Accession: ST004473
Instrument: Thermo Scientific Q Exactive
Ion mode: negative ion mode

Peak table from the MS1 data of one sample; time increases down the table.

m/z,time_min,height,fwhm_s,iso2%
76.970,8.04,2.3e5,45,-
140.963,8.04,2.1e5,8,-
132.900,8.05,2.7e5,18,-
125.900,8.05,2.3e5,13,-
73.029,8.05,9.6e5,51,-
74.025,8.06,2.9e5,1,-
219.175,8.07,2.1e5,65,-
147.045,8.08,9.6e5,4,-
74.024,8.08,2.8e5,1,-
179.038,8.08,8.4e5,41,-
94.030,8.08,7.2e5,17,-
182.010,8.09,1.4e6,15,-
106.041,8.10,7.2e5,2,-
176.984,8.10,2.1e5,37,-
138.020,8.12,9.2e5,18,-
83.025,8.12,2.8e5,89,-
164.138,8.15,7.1e5,4,-
86.000,8.16,1.0e6,84,-
164.003,8.17,7.5e5,4,-
144.103,8.17,4.6e5,21,-
74.025,8.18,3.0e5,6,-
172.958,8.18,2.9e5,40,-
164.005,8.21,9.7e5,5,-
163.990,8.22,2.9e5,9,-
74.025,8.23,3.0e5,4,-
115.076,8.24,7.3e5,88,-
164.151,8.24,3.6e5,5,-
74.025,8.26,3.3e5,13,-
164.153,8.26,3.1e5,4,-
164.139,8.27,1.1e6,6,-
164.006,8.29,1.2e6,3,-
167.021,8.30,2.8e5,18,-
125.900,8.31,3.1e5,9,-
203.176,8.32,2.8e5,6,-
156.999,8.34,3.5e5,70,-
141.071,8.36,2.3e5,7,-
143.108,8.37,5.1e5,171,-
116.973,8.37,5.8e5,4,-
285.086,8.39,7.8e5,23,-
157.123,8.39,6.0e5,353,-
